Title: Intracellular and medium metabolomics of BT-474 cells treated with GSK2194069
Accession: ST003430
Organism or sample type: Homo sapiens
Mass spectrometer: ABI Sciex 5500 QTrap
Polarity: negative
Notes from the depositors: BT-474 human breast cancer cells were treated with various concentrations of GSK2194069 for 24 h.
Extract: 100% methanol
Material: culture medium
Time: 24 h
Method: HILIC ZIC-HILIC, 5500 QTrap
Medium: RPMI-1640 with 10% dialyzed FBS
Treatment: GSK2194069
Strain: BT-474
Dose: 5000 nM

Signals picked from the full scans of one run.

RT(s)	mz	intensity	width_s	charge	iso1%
47	253.217	1.6e3	4	-	-
82	255.230	2.1e5	14	-	-
82	253.217	1.3e4	16	-	-
83	269.249	1.2e4	16	-	-
83	93.035	4.0e3	7	-	-
84	227.202	8.0e3	13	-	-
92	78.960	2.3e2	11	-	-
104	78.960	2.3e2	3	-	-
105	93.035	2.4e6	5	-	-
105	195.045	1.5e6	5	-	-
137	78.960	3.1e2	6	-	-
146	195.045	8.9e4	12	-	-
147	93.035	1.4e5	15	-	-
157	78.960	2.3e2	8	-	-
158	88.052	8.4e4	9	-	-
160	73.030	9.9e4	8	-	-
173	93.035	1.6e3	11	-	-
192	71.014	3.4e5	12	-	-
192	87.009	2.2e5	11	-	-
197	73.030	9.6e4	17	-	-
210	78.960	1.6e2	29	-	-
228	147.045	7.5e5	13	-	-
230	44.998	9.2e5	120	-	-
238	78.960	6.8e2	8	-	-
259	78.960	4.3e2	5	-	-
262	78.960	3.7e2	6	-	-
275	78.960	4.9e2	6	-	-
278	408.011	4.0e2	3	-	-
286	78.960	3.1e2	10	-	-
288	78.960	6.8e2	7	-	-
298	78.960	3.3e2	9	-	-
303	120.012	3.5e4	16	-	-
304	78.960	4.1e2	9	-	-
304	408.011	3.3e2	9	-	-
322	78.960	5.9e2	16	-	-
325	78.960	5.9e2	4	-	-
329	408.011	2.0e2	5	-	-
335	120.012	3.7e4	7	-	-
336	78.960	4.1e2	6	-	-
341	78.960	4.0e2	5	-	-
344	78.960	7.9e2	4	-	-
344	78.960	5.1e2	7	-	-
346	78.960	5.1e2	8	-	-
358	78.960	5.0e2	9	-	-
361	79.957	8.0e2	5	-	-
365	120.012	2.3e4	28	-	-
365	88.040	1.5e4	17	-	-
368	78.960	5.9e2	4	-	-
370	88.040	1.5e4	4	-	-
375	88.040	9.1e4	4	-	-
382	88.040	2.5e5	9	-	-
383	128.035	2.8e6	10	-	-
384	102.056	8.3e6	10	-	-
385	78.960	6.9e2	7	-	-
387	79.957	3.5e5	7	-	-
388	78.960	6.1e2	8	-	-
389	408.011	4.1e2	8	-	-
395	88.040	3.4e6	7	-	-
396	115.004	9.9e5	7	-	-
398	88.040	4.2e6	5	-	-
400	115.004	6.6e5	4	-	-
402	115.004	2.7e5	7	-	-
402	87.009	4.6e3	13	-	-
408	115.004	3.8e4	4	-	-
413	73.033	1.3e5	9	-	-
413	99.009	1.9e4	9	-	-
417	78.960	5.0e2	9	-	-
418	79.957	1.4e3	8	-	-
419	120.012	2.9e4	8	-	-
429	78.960	6.1e2	7	-	-
433	120.012	3.0e6	11	-	-
433	74.007	9.6e5	11	-	-
438	115.004	1.8e4	4	-	-
447	115.004	2.0e5	9	-	-
447	71.014	7.9e4	12	-	-
448	78.960	1.9e3	11	-	-
452	120.012	3.0e4	5	-	-
489	99.009	2.2e3	18	-	-
489	78.960	1.3e3	12	-	-
500	111.009	6.4e4	42	-	-
501	173.009	6.3e3	38	-	-
504	71.014	5.3e4	30	-	-
517	115.004	6.8e3	3	-	-
519	111.009	1.2e5	24	-	-
519	173.009	1.0e4	38	-	-
521	78.960	1.2e3	9	-	-
544	78.960	1.1e3	8	-	-
550	74.007	2.5e3	8	-	-
552	78.960	1.1e3	3	-	-
559	78.960	7.7e2	3	-	-
567	78.960	5.8e2	9	-	-
578	78.960	4.8e2	6	-	-
774	131.083	4.1e6	18	-	-
774	156.078	2.7e5	17	-	-
